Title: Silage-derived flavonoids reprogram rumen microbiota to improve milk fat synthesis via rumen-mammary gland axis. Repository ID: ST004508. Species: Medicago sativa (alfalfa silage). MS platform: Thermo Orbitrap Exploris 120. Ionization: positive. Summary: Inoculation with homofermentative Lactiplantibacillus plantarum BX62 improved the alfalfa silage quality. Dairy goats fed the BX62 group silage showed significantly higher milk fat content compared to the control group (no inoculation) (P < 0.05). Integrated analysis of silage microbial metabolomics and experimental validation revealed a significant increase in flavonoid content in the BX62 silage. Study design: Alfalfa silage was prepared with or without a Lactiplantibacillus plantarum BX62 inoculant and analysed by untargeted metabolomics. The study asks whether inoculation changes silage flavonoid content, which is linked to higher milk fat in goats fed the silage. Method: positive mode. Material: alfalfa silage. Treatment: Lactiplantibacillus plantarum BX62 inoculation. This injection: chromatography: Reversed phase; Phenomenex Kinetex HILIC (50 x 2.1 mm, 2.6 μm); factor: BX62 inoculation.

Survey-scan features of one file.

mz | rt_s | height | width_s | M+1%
333.0604 | 204 | 8.2e6 | 3 | 20
442.3164 | 204 | 7.5e6 | 5 | 28
379.2454 | 204 | 5.9e6 | 20 | 23
1091.5632 | 204 | 3.9e6 | 3 | 60
233.1171 | 204 | 3.6e6 | 5 | 18
307.0942 | 204 | 2.5e6 | 3 | -
405.1180 | 204 | 2.3e6 | 3 | 27
405.2386 | 204 | 2.1e6 | 3 | -
378.1943 | 204 | 2.0e6 | 3 | -
416.3846 | 204 | 1.3e6 | 33 | -
323.1829 | 205 | 6.8e6 | 5 | 18
265.1796 | 205 | 2.5e6 | 5 | -
247.1690 | 205 | 2.3e6 | 4 | -
378.3214 | 205 | 1.6e6 | 3 | -
293.2110 | 205 | 7.0e6 | 5 | 20
253.1412 | 205 | 6.5e6 | 4 | 13
440.3007 | 205 | 2.1e6 | 4 | -
376.1788 | 205 | 2.0e6 | 5 | -
1113.5453 | 205 | 1.3e6 | 3 | 62
287.0913 | 205 | 8.0e6 | 3 | 17
265.0835 | 205 | 4.8e6 | 3 | 16
269.1745 | 205 | 4.4e6 | 3 | 17
394.2567 | 205 | 4.0e6 | 4 | 27
385.1986 | 205 | 2.4e6 | 5 | 26
372.2744 | 205 | 1.6e6 | 5 | -
406.2441 | 205 | 1.4e6 | 3 | -
336.2531 | 205 | 1.4e6 | 4 | -
163.1116 | 205 | 1.3e6 | 4 | -
347.2427 | 206 | 9.9e6 | 5 | 20
85.0759 | 206 | 7.3e6 | 2 | -
209.1171 | 206 | 6.4e6 | 3 | 13
476.3012 | 206 | 3.3e6 | 5 | 30
109.0646 | 206 | 2.2e6 | 3 | -
244.1541 | 206 | 1.7e6 | 3 | -
270.1697 | 206 | 1.7e6 | 2 | -
345.0966 | 206 | 1.4e6 | 3 | -
269.1367 | 206 | 4.0e6 | 5 | -
647.2705 | 206 | 2.0e6 | 13 | 35
490.3173 | 206 | 1.9e6 | 6 | 38
292.1768 | 206 | 1.2e6 | 3 | -
135.1167 | 207 | 6.7e6 | 3 | 11
945.5051 | 207 | 5.3e6 | 3 | 53
606.2575 | 207 | 4.8e6 | 3 | 38
109.1010 | 207 | 3.6e6 | 3 | -
976.4200 | 207 | 3.0e6 | 2 | 46
799.1713 | 207 | 2.5e6 | 5 | 45
343.2227 | 207 | 2.2e6 | 3 | -
483.1472 | 207 | 1.8e6 | 4 | -
967.4872 | 207 | 1.7e6 | 3 | 51
287.2367 | 207 | 1.7e6 | 3 | -
292.1903 | 207 | 1.6e6 | 3 | -
787.1715 | 207 | 1.6e6 | 4 | 36
347.0761 | 207 | 1.5e6 | 3 | -
421.3310 | 207 | 1.4e6 | 2 | -
303.0498 | 207 | 9.9e6 | 3 | 16
133.1010 | 207 | 8.4e6 | 5 | 13
293.1358 | 207 | 6.4e6 | 3 | 17
249.1460 | 207 | 5.2e6 | 3 | 13
119.0854 | 207 | 4.1e6 | 3 | -
173.1323 | 207 | 2.7e6 | 5 | -
244.2269 | 207 | 2.4e6 | 3 | -
228.2320 | 207 | 2.0e6 | 5 | -
478.2660 | 207 | 1.5e6 | 7 | -
423.1624 | 207 | 1.4e6 | 6 | -
288.1803 | 207 | 1.3e6 | 3 | -
137.0959 | 207 | 4.1e6 | 4 | -
398.2693 | 207 | 3.6e6 | 3 | -
362.2323 | 207 | 3.0e6 | 4 | 26
350.2001 | 207 | 2.7e6 | 4 | -
267.1569 | 207 | 2.3e6 | 11 | -
303.1337 | 207 | 1.6e6 | 3 | -
327.1778 | 208 | 2.8e6 | 4 | -
305.2321 | 208 | 2.4e6 | 3 | -
663.2658 | 208 | 1.5e6 | 5 | 45
327.2160 | 208 | 9.8e6 | 10 | -
328.2121 | 208 | 4.3e6 | 3 | 20
237.1484 | 209 | 3.6e6 | 3 | 14
277.1410 | 209 | 1.9e6 | 5 | -
361.0915 | 209 | 1.4e6 | 3 | -
345.2269 | 209 | 3.9e6 | 11 | 20
1105.5786 | 209 | 3.5e6 | 3 | 60
329.1018 | 209 | 3.2e6 | 3 | -
444.3320 | 209 | 2.8e6 | 5 | 27
329.0655 | 209 | 2.6e6 | 3 | -
414.2848 | 209 | 2.5e6 | 5 | 21
392.2283 | 209 | 1.7e6 | 5 | -
471.2200 | 209 | 9.3e6 | 3 | 25
293.1722 | 209 | 8.3e6 | 3 | 15
466.2644 | 209 | 7.1e6 | 3 | 23
235.1690 | 209 | 4.3e6 | 4 | 15
354.2634 | 209 | 4.0e6 | 5 | 22
448.2361 | 209 | 2.2e6 | 9 | -
487.1942 | 209 | 1.6e6 | 3 | -
975.5147 | 209 | 1.5e6 | 4 | -
347.1126 | 209 | 1.3e6 | 3 | -
82.0650 | 210 | 7.5e6 | 94 | -
479.2614 | 210 | 8.6e6 | 2 | 27
193.1221 | 210 | 7.6e6 | 3 | 13
246.1698 | 210 | 5.7e6 | 3 | -
175.1115 | 210 | 3.8e6 | 3 | -
272.1853 | 210 | 3.2e6 | 2 | -
353.1573 | 210 | 2.5e6 | 3 | 17
350.2898 | 210 | 2.1e6 | 4 | -
165.1272 | 210 | 1.9e6 | 3 | -
147.1166 | 210 | 1.6e6 | 3 | -
285.2059 | 210 | 1.5e6 | 9 | -
478.3167 | 210 | 1.4e6 | 5 | -
981.4608 | 210 | 1.3e6 | 2 | -
315.0478 | 210 | 5.1e6 | 4 | -
360.2378 | 210 | 4.7e6 | 4 | -
444.2599 | 210 | 3.4e6 | 14 | -
435.2277 | 210 | 3.1e6 | 3 | 39
311.1827 | 210 | 3.0e6 | 6 | -
519.3304 | 210 | 1.6e6 | 4 | -
438.3213 | 210 | 1.3e6 | 5 | -
647.3786 | 210 | 1.3e6 | 3 | -
543.2410 | 210 | 1.3e6 | 4 | -
819.4134 | 211 | 5.5e6 | 3 | 49
959.5240 | 211 | 3.7e6 | 4 | 45
549.1365 | 211 | 3.7e6 | 5 | 34
381.1674 | 211 | 2.2e6 | 5 | -
471.3464 | 211 | 2.1e6 | 4 | 38
453.3353 | 211 | 1.4e6 | 4 | -
299.1827 | 211 | 8.1e6 | 3 | 16
287.2216 | 211 | 4.5e6 | 4 | 18
797.4304 | 211 | 2.2e6 | 4 | 46
299.0918 | 211 | 2.1e6 | 3 | -
241.1797 | 211 | 1.9e6 | 5 | -
259.1899 | 211 | 1.6e6 | 3 | -
325.1775 | 211 | 1.6e6 | 3 | -
814.4597 | 211 | 1.4e6 | 4 | 44
316.0570 | 211 | 1.4e6 | 4 | -
629.3684 | 211 | 1.3e6 | 4 | -
769.1601 | 211 | 1.3e6 | 5 | -
396.2169 | 212 | 9.3e6 | 3 | 32
297.1306 | 212 | 5.7e6 | 3 | -
269.2109 | 212 | 4.2e6 | 3 | 15
251.2003 | 212 | 2.4e6 | 7 | -
277.2004 | 212 | 1.8e6 | 3 | -
215.1640 | 212 | 1.6e6 | 3 | -
313.1054 | 212 | 1.5e6 | 3 | -
779.4195 | 212 | 1.5e6 | 3 | 58
981.5059 | 212 | 1.4e6 | 3 | -
384.2382 | 212 | 2.4e6 | 3 | -
376.1790 | 212 | 1.8e6 | 7 | -
344.2215 | 212 | 1.7e6 | 3 | -
233.1897 | 212 | 1.6e6 | 7 | -
458.2743 | 212 | 3.1e6 | 6 | 29
274.2010 | 212 | 3.0e6 | 3 | -
235.1326 | 212 | 1.9e6 | 3 | -
328.2215 | 212 | 1.4e6 | 3 | -
296.1833 | 212 | 1.3e6 | 3 | -
309.1094 | 212 | 1.3e6 | 3 | -
432.2414 | 213 | 4.2e6 | 8 | 24
430.2804 | 213 | 1.6e6 | 6 | -
401.2663 | 213 | 1.4e6 | 4 | -
519.1261 | 213 | 1.4e6 | 3 | -
957.5389 | 213 | 1.3e6 | 3 | 68
315.0861 | 213 | 5.9e6 | 3 | 16
363.3105 | 213 | 5.5e6 | 10 | 24
291.2677 | 213 | 4.2e6 | 5 | 23
309.2787 | 213 | 4.0e6 | 4 | 20
327.2893 | 213 | 3.9e6 | 3 | 26
497.1440 | 213 | 3.8e6 | 3 | 24
273.0754 | 213 | 3.3e6 | 3 | -
683.1621 | 213 | 3.2e6 | 3 | 34
256.1905 | 213 | 3.1e6 | 3 | -
394.2569 | 213 | 3.0e6 | 5 | 22
339.1781 | 213 | 2.8e6 | 4 | -
408.2358 | 213 | 2.3e6 | 7 | -
381.1884 | 213 | 1.6e6 | 21 | -
424.2694 | 213 | 1.4e6 | 4 | -
376.2329 | 213 | 1.3e6 | 5 | -
396.2724 | 214 | 4.3e6 | 4 | 22
462.2699 | 214 | 3.6e6 | 10 | -
345.2998 | 214 | 2.4e6 | 7 | -
356.2792 | 214 | 2.2e6 | 5 | 22
347.0756 | 214 | 2.2e6 | 2 | -
298.1438 | 214 | 2.0e6 | 3 | -
338.2682 | 214 | 1.9e6 | 3 | -
425.2504 | 214 | 1.6e6 | 5 | -
409.2197 | 214 | 1.5e6 | 10 | -
299.0550 | 214 | 1.5e6 | 3 | -
260.2582 | 214 | 1.4e6 | 3 | -
1061.5148 | 214 | 1.3e6 | 4 | 49
239.2004 | 214 | 8.1e6 | 3 | 17
295.1669 | 214 | 5.6e6 | 3 | -
541.1890 | 214 | 3.6e6 | 4 | 25
135.1167 | 214 | 1.6e6 | 3 | -
262.2375 | 214 | 1.6e6 | 4 | -
525.1394 | 214 | 1.3e6 | 5 | -
536.2334 | 214 | 1.3e6 | 4 | -
307.2630 | 214 | 9.4e6 | 8 | 21
289.2526 | 214 | 4.2e6 | 7 | -
143.1065 | 214 | 3.7e6 | 3 | -
274.2374 | 214 | 2.1e6 | 3 | -
249.1849 | 214 | 2.0e6 | 6 | -
501.1953 | 214 | 1.3e6 | 3 | -
85.0839 | 215 | 7.8e6 | 46 | -
361.2947 | 215 | 5.2e6 | 12 | 22
399.2507 | 215 | 3.0e6 | 10 | 25
233.1170 | 215 | 2.9e6 | 3 | -
629.2959 | 215 | 2.1e6 | 2 | 43
309.1675 | 215 | 1.8e6 | 7 | -
307.0940 | 215 | 1.7e6 | 3 | -
205.1221 | 215 | 1.7e6 | 3 | -
290.2118 | 215 | 1.3e6 | 5 | -
323.2580 | 215 | 6.0e6 | 7 | 23
325.2736 | 215 | 5.1e6 | 14 | 22
337.1986 | 215 | 3.3e6 | 8 | -
341.2681 | 215 | 3.1e6 | 22 | 22
397.2348 | 215 | 2.1e6 | 4 | -
285.0759 | 215 | 2.0e6 | 4 | -
647.2721 | 215 | 1.4e6 | 5 | 43
279.1568 | 215 | 7.9e6 | 3 | 15
333.1333 | 215 | 4.6e6 | 3 | 21
286.0456 | 215 | 1.9e6 | 3 | -
404.2293 | 215 | 1.6e6 | 3 | -
359.2788 | 215 | 1.3e6 | 8 | -
269.1729 | 216 | 4.9e6 | 3 | 10
413.2509 | 216 | 3.5e6 | 5 | 21
363.2060 | 216 | 2.9e6 | 3 | -
229.1798 | 216 | 2.4e6 | 3 | -
197.1170 | 216 | 1.6e6 | 5 | -
326.1414 | 216 | 1.3e6 | 3 | -
456.3325 | 216 | 1.3e6 | 6 | -
317.0655 | 216 | 9.7e6 | 5 | 16
342.2273 | 216 | 4.7e6 | 6 | 21
805.4342 | 216 | 3.6e6 | 3 | 46
323.2195 | 216 | 3.2e6 | 8 | -
519.3069 | 216 | 2.2e6 | 3 | 32
337.1538 | 216 | 1.8e6 | 3 | -
915.4580 | 216 | 1.8e6 | 4 | 49
76.0392 | 216 | 1.6e6 | 4 | -
653.1500 | 216 | 1.3e6 | 3 | -
800.4793 | 216 | 1.3e6 | 2 | -
543.1836 | 217 | 9.6e6 | 3 | 28
538.2283 | 217 | 8.4e6 | 3 | 30
83.0854 | 217 | 4.7e6 | 141 | -
343.2842 | 217 | 3.8e6 | 14 | 22
559.1577 | 217 | 1.9e6 | 3 | 37
179.1428 | 217 | 1.6e6 | 4 | -
989.4946 | 217 | 1.5e6 | 3 | 62
975.5167 | 217 | 1.4e6 | 3 | 45
364.2150 | 217 | 5.4e6 | 2 | -
293.1723 | 217 | 3.2e6 | 3 | -
239.1641 | 217 | 2.0e6 | 9 | -
392.2285 | 217 | 1.8e6 | 3 | -
266.1386 | 217 | 1.5e6 | 2 | -
275.1860 | 217 | 1.3e6 | 2 | -
297.1671 | 217 | 8.6e6 | 3 | 14
235.2055 | 217 | 1.7e6 | 3 | -
515.3120 | 217 | 1.6e6 | 10 | 47
257.1739 | 217 | 1.6e6 | 6 | -
293.1512 | 218 | 8.9e6 | 3 | 15
116.0705 | 218 | 8.5e6 | 99 | -
201.1636 | 218 | 3.3e6 | 4 | 16
379.2242 | 218 | 2.4e6 | 3 | 24
133.1010 | 218 | 1.5e6 | 4 | -
237.1847 | 218 | 7.9e6 | 3 | 16
330.2638 | 218 | 6.5e6 | 5 | 20
301.1065 | 218 | 5.0e6 | 3 | 18
377.2301 | 218 | 2.3e6 | 8 | -
167.1428 | 218 | 2.3e6 | 3 | -
426.2846 | 218 | 1.5e6 | 5 | -
85.0759 | 219 | 9.3e6 | 2 | -
423.1622 | 219 | 1.4e6 | 3 | -
365.1723 | 219 | 3.4e6 | 5 | 17
103.0864 | 219 | 2.1e6 | 3 | -
313.1989 | 219 | 1.7e6 | 3 | -
345.0965 | 219 | 1.5e6 | 3 | -
332.2793 | 219 | 9.9e6 | 5 | 20
324.1959 | 219 | 8.3e6 | 3 | -
314.2688 | 219 | 8.2e6 | 4 | 20
281.1722 | 219 | 6.2e6 | 3 | 13
350.2019 | 219 | 3.7e6 | 5 | -
381.2252 | 219 | 3.6e6 | 7 | -
249.1096 | 219 | 2.9e6 | 3 | -
424.2847 | 219 | 2.2e6 | 3 | -
390.2637 | 219 | 1.9e6 | 3 | 26
390.2494 | 219 | 1.8e6 | 3 | -
397.2006 | 219 | 1.8e6 | 3 | -
320.1252 | 219 | 1.7e6 | 3 | -
430.2257 | 220 | 7.2e6 | 3 | 22
843.4367 | 220 | 3.2e6 | 4 | 50
424.2120 | 220 | 2.8e6 | 3 | 29
497.3010 | 220 | 1.4e6 | 5 | -
375.2194 | 220 | 1.3e6 | 5 | -
203.1041 | 220 | 6.3e6 | 3 | 14
348.2746 | 220 | 5.4e6 | 5 | 20
414.2309 | 220 | 5.1e6 | 6 | 23
269.0446 | 220 | 2.9e6 | 3 | -
829.4570 | 220 | 1.7e6 | 4 | 49
865.4191 | 220 | 1.6e6 | 3 | 45
470.3478 | 220 | 1.4e6 | 9 | -
623.1397 | 221 | 2.1e6 | 3 | 35
450.3785 | 221 | 1.8e6 | 3 | 41
216.1009 | 221 | 3.9e6 | 3 | -
175.1479 | 221 | 5.3e6 | 6 | -
819.4511 | 221 | 2.7e6 | 3 | 49
296.2557 | 221 | 1.6e6 | 3 | -
951.4501 | 221 | 1.4e6 | 2 | -
797.4685 | 222 | 2.4e6 | 4 | 47
321.0729 | 222 | 1.5e6 | 3 | -
946.4980 | 222 | 1.5e6 | 3 | 62
779.4568 | 222 | 1.4e6 | 3 | 45
358.2220 | 222 | 1.3e6 | 4 | -
539.1177 | 222 | 1.3e6 | 4 | -
495.1285 | 222 | 3.4e6 | 4 | 33
315.0866 | 222 | 2.3e6 | 3 | -
383.2421 | 222 | 1.3e6 | 6 | -
615.3882 | 222 | 1.3e6 | 5 | -
283.0598 | 222 | 3.8e6 | 3 | 17
257.0808 | 222 | 2.5e6 | 3 | -
378.2497 | 222 | 2.5e6 | 3 | -
439.3568 | 222 | 2.2e6 | 5 | 32
352.2464 | 222 | 1.9e6 | 4 | -
405.1182 | 222 | 1.5e6 | 3 | -
621.4361 | 223 | 1.9e6 | 3 | 36
603.4265 | 223 | 1.8e6 | 3 | 44
633.3990 | 223 | 1.8e6 | 4 | 47
213.1484 | 223 | 5.6e6 | 4 | 18
353.2195 | 223 | 4.0e6 | 2 | -
328.2479 | 223 | 3.6e6 | 4 | 20
383.1516 | 223 | 1.6e6 | 5 | -
155.1065 | 223 | 1.5e6 | 3 | -
434.0904 | 223 | 1.5e6 | 3 | -
241.1432 | 223 | 1.4e6 | 3 | -
195.1378 | 224 | 8.8e6 | 4 | 13
244.2634 | 224 | 5.6e6 | 3 | 15
355.1540 | 224 | 3.9e6 | 3 | 22
317.1384 | 224 | 2.8e6 | 3 | -
460.3266 | 224 | 2.8e6 | 6 | -
255.1955 | 224 | 2.5e6 | 4 | -
265.2160 | 224 | 2.5e6 | 6 | -
335.2582 | 224 | 2.4e6 | 5 | 23
364.2539 | 224 | 2.3e6 | 4 | -
426.3213 | 224 | 2.3e6 | 4 | 31
303.2316 | 224 | 2.2e6 | 12 | 29
306.2508 | 224 | 2.1e6 | 6 | -
263.1256 | 224 | 1.9e6 | 3 | -
395.1467 | 224 | 1.9e6 | 3 | -
457.3675 | 224 | 1.8e6 | 6 | -
711.3763 | 224 | 1.5e6 | 3 | 42
401.1568 | 224 | 1.4e6 | 2 | -
404.2641 | 224 | 1.2e6 | 5 | -
981.5024 | 224 | 4.4e6 | 4 | 48
460.2551 | 224 | 3.8e6 | 6 | -
371.2411 | 224 | 1.9e6 | 5 | -
149.1323 | 224 | 1.8e6 | 5 | -
351.2365 | 224 | 1.7e6 | 4 | -
144.1382 | 224 | 1.5e6 | 3 | -
173.1170 | 224 | 1.4e6 | 4 | -
361.1644 | 224 | 1.3e6 | 2 | -
392.2065 | 224 | 1.7e6 | 3 | -
458.2904 | 224 | 1.6e6 | 5 | -
247.2054 | 224 | 1.3e6 | 5 | -
372.2744 | 225 | 6.2e6 | 4 | 22
813.4628 | 225 | 4.9e6 | 3 | 59
301.1068 | 225 | 3.2e6 | 3 | -
76.0392 | 225 | 2.2e6 | 3 | -
558.4732 | 225 | 2.2e6 | 3 | 41
199.1480 | 225 | 1.9e6 | 7 | -
414.1888 | 225 | 1.4e6 | 3 | -
432.2960 | 225 | 1.4e6 | 7 | -
217.1585 | 225 | 3.8e6 | 7 | 18
414.2856 | 225 | 2.8e6 | 6 | -
440.3007 | 225 | 2.2e6 | 9 | 30
207.1742 | 225 | 1.8e6 | 5 | -
334.2952 | 225 | 4.4e6 | 3 | 21
189.1638 | 225 | 2.2e6 | 6 | -
226.1801 | 225 | 2.0e6 | 3 | -
244.1906 | 225 | 1.9e6 | 2 | -
263.1640 | 225 | 1.7e6 | 3 | -
446.3105 | 225 | 1.5e6 | 10 | -
266.1727 | 225 | 1.4e6 | 3 | -
319.1880 | 226 | 2.1e6 | 3 | -
665.3886 | 226 | 1.5e6 | 6 | 47
423.0684 | 226 | 1.4e6 | 4 | -
995.4821 | 226 | 5.8e6 | 3 | 51
186.2214 | 226 | 3.4e6 | 3 | -
477.2747 | 226 | 3.1e6 | 3 | 37
465.1179 | 226 | 3.0e6 | 3 | 31
404.2796 | 226 | 2.3e6 | 4 | 28
647.3782 | 226 | 1.8e6 | 6 | 47
411.2357 | 226 | 1.7e6 | 19 | -
915.4581 | 226 | 1.6e6 | 5 | 49
640.4423 | 226 | 1.4e6 | 3 | -
645.3973 | 226 | 1.3e6 | 3 | -
375.1074 | 227 | 8.8e6 | 3 | 22
381.2612 | 227 | 7.5e6 | 4 | 25
200.2372 | 227 | 6.7e6 | 4 | 13
409.2561 | 227 | 4.0e6 | 12 | -
214.2528 | 227 | 3.0e6 | 6 | -
241.1797 | 227 | 2.9e6 | 4 | -
231.1490 | 227 | 1.8e6 | 3 | -
254.2478 | 227 | 1.5e6 | 3 | -
283.1880 | 227 | 9.7e6 | 3 | 15
243.1953 | 227 | 8.4e6 | 3 | 14
261.2060 | 227 | 4.4e6 | 3 | -
